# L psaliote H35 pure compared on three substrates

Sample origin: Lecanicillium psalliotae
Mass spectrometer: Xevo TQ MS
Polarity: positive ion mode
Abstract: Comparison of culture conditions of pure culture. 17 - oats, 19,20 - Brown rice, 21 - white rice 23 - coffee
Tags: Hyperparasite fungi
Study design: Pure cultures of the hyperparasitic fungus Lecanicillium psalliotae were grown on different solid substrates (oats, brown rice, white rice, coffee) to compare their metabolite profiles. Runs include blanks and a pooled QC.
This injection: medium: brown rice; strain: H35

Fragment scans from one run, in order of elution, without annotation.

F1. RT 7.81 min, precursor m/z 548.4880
strong (>30%): 276.267
medium (5-30%): 531.496 530.493 368.313 351.311 294.276 278.261 277.268 277.250 272.257 260.240 259.240
weak (<5%): 350.311 247.244 91.054

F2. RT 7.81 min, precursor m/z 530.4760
strong (>30%): 276.268
medium (5-30%): 496.453 433.308 280.264 277.280 277.268 262.256 260.248 259.254 259.237 245.227 217.199 119.084 111.076 93.070
weak (<5%): 234.222 219.209 120.089

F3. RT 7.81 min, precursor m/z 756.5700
strong (>30%): 184.072
medium (5-30%): 756.570 710.615 456.313 416.025 415.028 414.211 341.024 282.063 281.056 276.265 119.092
weak (<5%): 504.120 475.008

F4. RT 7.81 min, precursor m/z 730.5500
strong (>30%): 184.072
medium (5-30%): 730.540 531.495 277.274 276.269 259.245 86.099
weak (<5%): 124.994

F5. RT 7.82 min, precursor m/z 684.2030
strong (>30%): 430.093 429.089 355.068 341.016 221.084
medium (5-30%): 684.200 431.087 359.029 357.062 356.066 343.018 342.020 341.997 281.052 268.005 222.081 207.031 73.049

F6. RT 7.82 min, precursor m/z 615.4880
strong (>30%): 615.495
weak (<5%): 603.361 599.513 599.494 520.425 481.355 462.391 415.244 377.308 353.270 340.286 317.251 311.269 311.249 287.233 109.096 107.082

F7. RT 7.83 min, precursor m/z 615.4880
strong (>30%): 615.493
medium (5-30%): 359.248
weak (<5%): 613.831 596.897 575.381 573.393 491.380 426.327 360.267 335.264 316.224 305.255 261.216 247.194 241.202 187.145 176.155 151.109

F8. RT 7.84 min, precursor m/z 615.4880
strong (>30%): 615.497
weak (<5%): 599.528 573.474 569.415 519.426 515.409 491.359 393.351 359.247 339.285 338.270 335.246 304.271 276.222 203.178 174.146 152.989 59.044

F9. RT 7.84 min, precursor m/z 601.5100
strong (>30%): 601.513
medium (5-30%): 509.452
weak (<5%): 542.391 527.471 517.421 475.371 443.407 377.318 344.348 321.287 263.233 190.169 163.150 151.154 133.099 121.103 109.100 95.087

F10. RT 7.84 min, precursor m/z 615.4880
strong (>30%): 615.495
weak (<5%): 525.466 417.388 359.242 337.278 235.244

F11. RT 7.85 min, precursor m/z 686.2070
strong (>30%): 431.084 430.087 429.090 356.070 355.068 343.017 342.018 341.018 221.083
medium (5-30%): 432.093 402.977 400.983 357.069 281.053 223.080 222.084 208.030 207.033

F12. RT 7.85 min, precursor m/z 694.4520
strong (>30%): 655.436 377.320 318.132
medium (5-30%): 656.443 652.469 379.321 378.313 319.134 300.289 297.255 293.222 269.228 253.194 251.180 227.185 217.045 191.074 191.059

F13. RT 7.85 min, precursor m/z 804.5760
strong (>30%): 745.471 622.494 621.486
medium (5-30%): 746.486 623.507 599.498
weak (<5%): 600.522 146.972 104.102

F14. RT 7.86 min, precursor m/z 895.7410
strong (>30%): 893.678 864.200 738.342 675.828 641.512 617.475 600.516 597.489 581.452 579.437 573.197 557.448 534.342 518.123 462.946 355.054 147.074 125.134

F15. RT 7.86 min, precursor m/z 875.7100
strong (>30%): 597.456 581.484 579.443
medium (5-30%): 844.695 836.489 617.372 597.414 596.431 595.447 580.440 580.415 501.400 347.233 319.217 279.232 227.177 179.146 178.165

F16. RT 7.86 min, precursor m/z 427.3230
strong (>30%): 343.009 341.018 289.222 255.168 205.124 203.108 166.099 165.090 121.099
medium (5-30%): 381.326 219.211 199.151 191.108 165.106 147.128 138.098 138.089 95.080

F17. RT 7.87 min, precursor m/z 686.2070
strong (>30%): 431.085 430.088 429.088 356.069 355.071 343.017 342.018 341.018 221.084
medium (5-30%): 432.086 358.070 357.070 344.013 281.049 266.998 222.084 207.032 73.048

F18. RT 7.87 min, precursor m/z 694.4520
strong (>30%): 656.436 655.434 377.319 318.130
medium (5-30%): 378.320 319.137 293.234 253.184 227.167 191.065
weak (<5%): 397.287 252.189 251.179

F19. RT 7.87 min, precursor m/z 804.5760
strong (>30%): 745.479 621.482
medium (5-30%): 747.486 746.483 623.493 622.485 599.496

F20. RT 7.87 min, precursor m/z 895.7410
strong (>30%): 619.469 617.472 563.435 356.056 340.242
medium (5-30%): 878.499 803.315 674.344 619.497 580.459 377.322 340.262 339.237 277.219 252.181 243.214 224.170

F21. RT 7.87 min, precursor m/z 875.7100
strong (>30%): 858.689 845.679 597.468 597.439 580.446 579.444
medium (5-30%): 844.665 758.590 598.461 597.421 595.463 519.408 500.183

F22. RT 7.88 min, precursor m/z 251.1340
strong (>30%): 237.159 211.150 209.132 209.013 206.204 198.131 197.137 197.126 196.129 195.113 185.131 171.115 171.103 161.143 159.121 158.113 157.095 142.078

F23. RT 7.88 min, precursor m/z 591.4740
strong (>30%): 575.527 573.464 496.273 495.262 468.371 313.274 251.179 209.125 185.089 171.079 163.143 135.118 131.050
medium (5-30%): 377.036 280.189 261.229 225.163 151.147

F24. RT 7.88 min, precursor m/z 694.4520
strong (>30%): 656.431 655.432 377.319 318.126
medium (5-30%): 458.356 378.321 377.345 319.134 319.117 300.288 294.224 253.192 191.063 157.103
weak (<5%): 254.199 69.072

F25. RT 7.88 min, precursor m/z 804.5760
strong (>30%): 745.483 622.487 621.490
medium (5-30%): 747.483 746.489 743.528 600.499 599.503
weak (<5%): 318.188

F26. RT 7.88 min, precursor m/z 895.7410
strong (>30%): 618.473 617.486 616.462 580.446 579.431 444.144 382.135 363.134 339.254
medium (5-30%): 617.468 284.110 185.083

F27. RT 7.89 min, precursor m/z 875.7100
strong (>30%): 598.451 597.444 581.452 579.433
medium (5-30%): 859.702 858.692 844.685 580.423 319.216 280.235

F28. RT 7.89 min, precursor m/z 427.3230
strong (>30%): 367.260 341.017 213.125 166.101 165.096 165.086
medium (5-30%): 412.342 411.347 387.935 370.183 343.018 342.025 341.036 340.103 331.278 176.123 164.084 149.098

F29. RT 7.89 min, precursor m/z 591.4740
strong (>30%): 591.477 551.317 500.461 495.264 377.323 335.248 313.275 279.181 197.102 183.129 183.083 169.105 157.066 109.102 91.049
medium (5-30%): 223.107 187.144 131.049

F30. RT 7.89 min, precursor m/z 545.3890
strong (>30%): 530.486 434.365 276.271 262.271 262.250
medium (5-30%): 528.486 527.434 498.471 488.363 298.255 280.265 259.235 222.087 178.098 166.138 165.080 119.081 81.071

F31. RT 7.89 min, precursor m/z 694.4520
strong (>30%): 655.434
medium (5-30%): 656.694 656.439 656.412 608.391 408.345 378.342 378.321 377.318 319.125 318.132 315.227 300.294 293.230 245.074 191.065 177.163
weak (<5%): 329.979

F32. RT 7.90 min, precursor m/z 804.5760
strong (>30%): 746.487 745.484 622.498 621.488
medium (5-30%): 747.455 745.442 623.493 600.500 599.500 502.332 430.237 429.309 426.203 370.284 272.079
weak (<5%): 745.531

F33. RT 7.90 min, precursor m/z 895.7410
strong (>30%): 617.485
medium (5-30%): 877.455 705.214 619.492 618.499 618.463 611.463 581.459 580.437 521.272 490.045 340.256 339.251 301.069 249.165 191.140 173.130

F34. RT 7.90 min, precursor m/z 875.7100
strong (>30%): 597.448 580.442 579.439
medium (5-30%): 845.666 845.408 844.697 844.661 597.488 569.016 319.228 279.240

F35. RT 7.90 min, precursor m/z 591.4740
strong (>30%): 552.332 551.337 495.263 337.276 313.299 279.178 263.261 261.221 243.213 223.114 195.113 184.090 133.099
medium (5-30%): 576.496 412.389 335.259 327.104 246.224

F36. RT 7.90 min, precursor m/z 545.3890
strong (>30%): 530.489 294.276 276.269 259.240 147.119 135.109
medium (5-30%): 526.466 446.360 375.227 348.305 348.290 330.270 321.217 294.140 262.261 135.083 133.100 105.072

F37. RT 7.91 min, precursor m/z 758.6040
strong (>30%): 672.524 671.522 184.074
medium (5-30%): 684.552 673.529 341.017
weak (<5%): 685.537

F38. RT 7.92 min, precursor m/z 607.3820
strong (>30%): 552.330 551.333 495.267
medium (5-30%): 607.388 592.579 591.475 553.318 504.709 496.264 439.214 439.197 279.176 173.095
weak (<5%): 440.199 383.141 313.274 259.211 183.124

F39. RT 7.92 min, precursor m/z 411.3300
strong (>30%): 393.306 355.115 346.411 331.164 301.068 284.209 263.193 241.159 195.064 191.108 187.004 177.167 158.109 133.100 123.040 107.084
medium (5-30%): 339.179 226.073

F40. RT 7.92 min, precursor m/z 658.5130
strong (>30%): 658.503
medium (5-30%): 656.471 579.546 572.388 541.276 514.329 396.294 378.279 376.283 364.326 363.189 335.270 321.251 321.175 320.227 258.073 220.107 177.055

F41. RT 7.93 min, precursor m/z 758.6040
strong (>30%): 672.522 671.524
medium (5-30%): 684.552 673.523 184.072
weak (<5%): 685.553

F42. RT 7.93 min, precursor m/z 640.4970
strong (>30%): 640.497
weak (<5%): 515.239 514.231 425.166 376.313 375.293 359.259 337.271 303.239 265.081 263.053 252.180 251.188 251.175 250.179 249.156 249.085 157.101

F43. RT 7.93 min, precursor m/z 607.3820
strong (>30%): 551.330 495.266
medium (5-30%): 607.387 552.342 496.273 440.212 439.201 383.141
weak (<5%): 592.565 591.467 496.252 145.067

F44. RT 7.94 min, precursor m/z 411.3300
strong (>30%): 411.325 381.315 331.173 209.208 195.132 191.102 175.152
medium (5-30%): 393.335 315.313 276.037 229.160 215.137 210.008 187.104 174.132 173.125 161.134 151.071

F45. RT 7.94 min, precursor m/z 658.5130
strong (>30%): 658.507 337.262
medium (5-30%): 627.450 617.419 617.291 616.546 439.242 393.318 391.774 377.249 368.169 322.282 319.210 303.230 301.275 263.260 179.147 120.086

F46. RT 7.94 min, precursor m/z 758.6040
strong (>30%): 672.524 671.522
medium (5-30%): 673.530 184.072

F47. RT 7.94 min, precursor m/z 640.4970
strong (>30%): 640.499
weak (<5%): 584.278 497.233 487.206 374.162 359.269 359.251 339.283 337.273 265.070 263.052 251.175 249.073 210.138 197.141 176.083 157.096 156.090

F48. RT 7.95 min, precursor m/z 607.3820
strong (>30%): 551.330 495.267
medium (5-30%): 553.334 552.340 552.315 551.354 496.273 496.254 450.297 440.215 439.208 209.088
weak (<5%): 590.495

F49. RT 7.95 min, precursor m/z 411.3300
strong (>30%): 411.328 306.231 299.171 255.197 215.013 123.045
medium (5-30%): 374.069 318.038 265.155 258.220 255.211 217.197 215.147 183.991 177.085 155.014 147.121 147.112

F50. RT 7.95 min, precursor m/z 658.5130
strong (>30%): 643.460 620.441 618.416 595.433 532.302 520.188 503.362 503.313 479.377 460.294 305.072 299.229 245.134 228.202 175.096 154.095 146.021 133.081

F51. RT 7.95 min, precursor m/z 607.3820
strong (>30%): 607.390 551.343 551.313 496.274 495.266
medium (5-30%): 552.342 552.313 497.289 440.212 439.206 297.173
weak (<5%): 592.563 553.331 439.179 235.107

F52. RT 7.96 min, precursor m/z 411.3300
strong (>30%): 355.261 343.263 328.276 282.229 271.207 257.221 199.153 187.133 187.106 175.119 161.099 135.116 109.100 97.064
medium (5-30%): 243.172 229.162 189.125 151.158

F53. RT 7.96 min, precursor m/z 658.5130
strong (>30%): 658.522 607.365 460.291 133.086
medium (5-30%): 618.548 618.525 618.465 616.332 571.486 473.345 459.299 378.328 377.330 377.271 339.299 321.236 320.321 259.143

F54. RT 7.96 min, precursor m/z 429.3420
strong (>30%): 165.091
medium (5-30%): 411.362 401.335 289.213 275.202 233.156 219.139 205.123 201.129 191.107 177.092 175.111 166.095 163.111 149.097 137.098
weak (<5%): 373.311

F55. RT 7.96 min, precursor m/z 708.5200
strong (>30%): 664.455 663.451 608.398 607.391 551.327 495.267
medium (5-30%): 708.510 669.463 665.459 609.398 552.331 530.497 496.271 276.280 276.264
weak (<5%): 531.501 439.201

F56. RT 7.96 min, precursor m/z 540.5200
strong (>30%): 523.534 522.523
medium (5-30%): 524.527 523.510 285.297 284.292 266.285 262.254 256.262
weak (<5%): 504.510

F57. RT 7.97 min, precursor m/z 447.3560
strong (>30%): 430.371 429.374 181.085 165.088 151.071
medium (5-30%): 429.078 428.004 407.333 389.369 343.018 341.003 166.063 152.089 151.081 147.068 139.078 137.098 97.102

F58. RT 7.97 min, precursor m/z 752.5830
strong (>30%): 669.461 530.491 277.268 276.266
medium (5-30%): 752.576 692.898 599.506 574.554 548.499 532.513 531.493 518.495 378.322 377.325 368.313 276.280 272.264 259.250

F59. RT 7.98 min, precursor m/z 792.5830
strong (>30%): 130.162

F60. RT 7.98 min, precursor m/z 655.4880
strong (>30%): 655.490
medium (5-30%): 375.250
weak (<5%): 646.269 614.520 469.250 405.965 377.313 376.255 340.286 337.283 320.235 319.228 318.216 301.216 265.250 251.121 248.090 111.085

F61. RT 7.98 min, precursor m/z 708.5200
strong (>30%): 664.455 663.455 608.391 607.393 551.327 495.267
medium (5-30%): 669.459 665.465 609.401 552.335 496.270
weak (<5%): 665.439 264.264

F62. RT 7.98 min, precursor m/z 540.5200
strong (>30%): 523.530 522.526
medium (5-30%): 524.533 302.305 284.296 266.283 256.261
weak (<5%): 285.303

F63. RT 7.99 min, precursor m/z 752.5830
strong (>30%): 530.496 276.268
medium (5-30%): 752.583 669.455 548.506 533.504 532.511 531.500 377.327 277.272 272.261 259.241
weak (<5%): 670.465 549.503 498.334 368.324

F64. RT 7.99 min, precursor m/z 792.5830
strong (>30%): 792.559
weak (<5%): 792.646

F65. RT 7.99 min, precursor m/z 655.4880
strong (>30%): 655.494
medium (5-30%): 375.255
weak (<5%): 617.424 595.350 505.370 379.274 376.374 376.259 376.243 375.236 335.157 319.226 301.209 297.263 281.054 279.145 239.168 221.082

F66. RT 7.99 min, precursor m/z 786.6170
strong (>30%): 184.073
medium (5-30%): 698.534 663.454 608.403 607.387 551.328 496.295 225.106 185.088 185.074 124.086 86.097
weak (<5%): 125.000 87.100

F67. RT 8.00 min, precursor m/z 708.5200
strong (>30%): 664.458 663.452 608.395 607.396 551.331
medium (5-30%): 669.463 665.458 609.401 552.332 496.274 495.266
weak (<5%): 439.207 276.271

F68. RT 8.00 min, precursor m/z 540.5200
strong (>30%): 523.528 522.525
medium (5-30%): 524.532 504.513 284.294 266.285 256.262

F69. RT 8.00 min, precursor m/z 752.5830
strong (>30%): 530.493 276.268
medium (5-30%): 669.457 548.502 532.507 531.493 368.318 294.279 277.272 272.257 260.247 259.243
weak (<5%): 533.514 518.504 302.063

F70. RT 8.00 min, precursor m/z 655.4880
strong (>30%): 655.489
medium (5-30%): 375.253
weak (<5%): 639.452 616.123 476.016 379.349 376.270 376.253 375.229 360.224 320.227 319.225 319.204 317.201 282.276 277.079 221.140 209.032

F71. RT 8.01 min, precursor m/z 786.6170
strong (>30%): 184.074
medium (5-30%): 786.605 663.448 552.336 551.330 186.074 185.075 125.001 86.097
weak (<5%): 124.089

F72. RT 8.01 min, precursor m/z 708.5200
strong (>30%): 664.458 663.454 608.391 607.391 551.328
medium (5-30%): 669.456 665.458 609.405 552.330 496.273 495.265 276.269

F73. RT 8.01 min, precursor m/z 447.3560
strong (>30%): 429.375 429.075 384.314 344.007 343.017 341.010 207.030 165.096 151.079
medium (5-30%): 431.080 430.081 429.093 309.197 225.069 201.036 183.035 181.083 57.035

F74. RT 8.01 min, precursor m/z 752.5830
strong (>30%): 530.492 276.268
medium (5-30%): 669.453 548.499 533.509 532.507 531.496 368.318 294.277 277.276 277.260 272.257 259.240
weak (<5%): 549.503
